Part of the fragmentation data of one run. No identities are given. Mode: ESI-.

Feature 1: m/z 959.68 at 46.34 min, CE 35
    (865.06,14)
    (871.73,18)
    (910.21,17)
    (913.38,17)
    (928.05,100)
    (941.28,32)
    (943.00,7)

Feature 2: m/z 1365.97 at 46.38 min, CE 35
    (1112.48,93)
    (1156.64,59)
    (1253.62,100)

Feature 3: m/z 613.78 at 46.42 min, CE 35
    (405.58,9)
    (444.27,19)
    (468.02,5)
    (484.15,17)
    (544.33,11)
    (567.13,53)
    (567.83,7)
    (569.51,36)
    (570.30,20)
    (585.55,49)
    (594.82,13)
    (595.45,8)
    (597.02,18)
    (604.11,100)
    (611.94,10)
    (613.46,9)

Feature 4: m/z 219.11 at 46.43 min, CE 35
    (175.03,5)
    (182.81,2)
    (201.05,100)
    (202.02,6)

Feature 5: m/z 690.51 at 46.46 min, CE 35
    (384.15,6)
    (390.64,15)
    (513.49,8)
    (527.97,19)
    (586.96,34)
    (616.77,9)
    (625.78,21)
    (633.71,10)
    (644.20,84)
    (644.85,6)
    (658.05,21)
    (660.10,40)
    (668.60,26)
    (672.71,49)
    (680.90,100)

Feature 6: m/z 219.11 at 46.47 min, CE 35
    (174.96,8)
    (201.08,100)
    (201.84,5)
    (203.21,3)

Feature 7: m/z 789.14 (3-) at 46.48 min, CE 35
    (770.86,2)
    (1985.54,100)
    (1998.92,82)

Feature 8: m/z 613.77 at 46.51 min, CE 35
    (368.23,12)
    (379.37,11)
    (426.42,14)
    (478.23,14)
    (479.97,7)
    (503.59,33)
    (507.43,28)
    (512.11,8)
    (556.08,11)
    (567.21,26)
    (567.84,71)
    (568.88,13)
    (570.77,53)
    (577.87,7)
    (583.87,6)
    (595.75,100)
    (598.87,40)
    (599.94,11)

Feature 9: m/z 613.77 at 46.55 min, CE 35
    (452.39,28)
    (488.18,51)
    (521.07,27)
    (523.09,16)
    (527.81,19)
    (548.94,34)
    (551.83,19)
    (555.04,28)
    (566.89,54)
    (567.96,39)
    (580.79,52)
    (582.12,15)
    (590.21,28)
    (591.25,16)
    (595.15,100)
    (595.90,91)
    (601.30,30)
    (604.84,70)

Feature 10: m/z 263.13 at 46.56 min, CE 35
    (185.09,7)
    (199.39,3)
    (201.08,24)
    (204.35,2)
    (217.17,6)
    (219.10,37)
    (220.47,4)
    (221.50,4)
    (227.12,7)
    (245.13,100)
    (253.96,2)
    (259.07,2)

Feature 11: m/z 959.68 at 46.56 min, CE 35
    (849.93,100)
    (941.55,31)

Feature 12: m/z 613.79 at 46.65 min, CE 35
    (409.42,36)
    (497.47,28)
    (506.01,13)
    (529.99,15)
    (531.15,41)
    (549.06,24)
    (566.83,21)
    (567.73,80)
    (568.75,23)
    (569.80,33)
    (572.81,21)
    (576.56,20)
    (581.15,53)
    (586.71,88)
    (590.59,100)
    (596.31,59)
    (597.07,20)
    (604.31,39)

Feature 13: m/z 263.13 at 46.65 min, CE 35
    (122.98,2)
    (151.15,5)
    (168.94,4)
    (176.95,2)
    (185.08,20)
    (201.14,32)
    (203.15,3)
    (216.81,3)
    (219.12,38)
    (221.18,3)
    (227.18,11)
    (244.58,8)
    (245.18,100)

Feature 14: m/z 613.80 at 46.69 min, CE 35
    (358.06,21)
    (477.02,16)
    (517.79,18)
    (525.21,55)
    (526.42,44)
    (528.65,18)
    (554.08,18)
    (567.69,28)
    (568.70,29)
    (578.16,17)
    (581.89,82)
    (583.12,18)
    (589.03,26)
    (589.86,23)
    (595.25,100)
    (596.11,61)
    (604.94,26)
    (613.56,32)

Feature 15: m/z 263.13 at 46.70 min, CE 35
    (94.97,2)
    (151.15,3)
    (185.05,7)
    (201.17,20)
    (202.93,2)
    (218.97,33)
    (227.14,10)
    (243.07,2)
    (245.06,100)

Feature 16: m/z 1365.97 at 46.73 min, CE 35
    (1285.52,100)
    (1326.65,80)
    (1347.63,69)

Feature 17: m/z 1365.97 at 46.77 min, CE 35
    (1341.97,100)

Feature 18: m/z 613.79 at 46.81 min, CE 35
    (241.21,19)
    (247.07,25)
    (354.72,37)
    (491.86,35)
    (523.94,17)
    (526.16,40)
    (535.95,17)
    (551.13,57)
    (567.11,92)
    (568.04,38)
    (575.55,39)
    (587.90,21)
    (590.79,100)
    (595.01,76)
    (595.81,18)
    (598.89,27)
    (603.93,19)
    (604.58,18)

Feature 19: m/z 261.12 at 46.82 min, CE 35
    (187.04,3)
    (199.12,3)
    (214.98,7)
    (217.12,3)
    (225.23,27)
    (227.16,3)
    (243.12,100)

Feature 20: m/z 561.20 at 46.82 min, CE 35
    (299.21,20)
    (396.43,41)
    (410.86,21)
    (425.95,13)
    (465.25,33)
    (475.47,57)
    (476.75,28)
    (497.13,12)
    (502.10,19)
    (514.14,14)
    (514.97,88)
    (515.78,57)
    (533.44,13)
    (537.38,46)
    (539.98,26)
    (542.56,100)
    (543.81,33)
    (552.50,43)

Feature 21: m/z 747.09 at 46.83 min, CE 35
    (646.97,10)
    (650.81,24)
    (683.95,6)
    (686.18,25)
    (689.00,25)
    (690.99,25)
    (701.06,72)
    (725.42,100)
    (728.78,100)
    (730.02,33)
    (738.26,28)

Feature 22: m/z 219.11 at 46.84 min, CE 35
    (175.06,5)
    (201.10,100)
    (201.87,3)

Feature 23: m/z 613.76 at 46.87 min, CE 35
    (398.89,24)
    (444.69,13)
    (498.01,19)
    (524.78,23)
    (545.09,30)
    (550.28,48)
    (565.86,16)
    (567.87,19)
    (569.25,17)
    (570.03,78)
    (572.47,28)
    (581.00,36)
    (581.97,23)
    (595.51,93)
    (596.28,20)
    (598.83,34)
    (604.38,100)
    (605.63,28)

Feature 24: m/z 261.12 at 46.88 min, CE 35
    (187.10,3)
    (199.08,9)
    (214.94,4)
    (216.93,5)
    (225.16,35)
    (227.21,3)
    (243.12,100)
    (245.25,3)

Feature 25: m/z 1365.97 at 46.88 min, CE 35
    (875.96,71)
    (1310.20,100)

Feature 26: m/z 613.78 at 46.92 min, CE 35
    (410.97,27)
    (430.36,15)
    (469.38,16)
    (522.06,27)
    (527.81,21)
    (529.12,16)
    (533.13,19)
    (545.24,32)
    (566.97,67)
    (568.10,100)
    (570.60,15)
    (590.31,38)
    (592.23,82)
    (594.89,14)
    (595.69,28)
    (599.44,14)
    (604.65,74)
    (605.75,17)

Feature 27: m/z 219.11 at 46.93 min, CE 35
    (175.04,4)
    (201.03,100)
    (201.86,4)

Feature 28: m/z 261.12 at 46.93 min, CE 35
    (187.12,3)
    (199.14,3)
    (214.90,4)
    (216.58,2)
    (217.20,6)
    (225.19,40)
    (243.13,100)

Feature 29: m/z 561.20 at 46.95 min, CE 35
    (230.00,17)
    (356.96,18)
    (413.10,7)
    (455.15,12)
    (487.19,10)
    (488.04,9)
    (500.79,13)
    (514.96,9)
    (515.84,53)
    (516.82,10)
    (525.12,16)
    (527.09,18)
    (533.34,13)
    (537.97,71)
    (538.65,6)
    (542.96,100)
    (543.88,13)
    (551.37,19)

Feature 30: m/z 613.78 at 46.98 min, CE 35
    (372.07,65)
    (464.11,24)
    (465.02,39)
    (489.23,27)
    (493.33,19)
    (511.16,22)
    (514.28,19)
    (517.49,10)
    (529.79,17)
    (544.92,22)
    (551.43,53)
    (567.46,91)
    (568.18,22)
    (577.01,16)
    (578.08,36)
    (595.17,100)
    (595.82,16)
    (605.83,24)

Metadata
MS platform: LTQ-FT (Thermo Fisher Scientific)
Run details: a blank or control run
Title: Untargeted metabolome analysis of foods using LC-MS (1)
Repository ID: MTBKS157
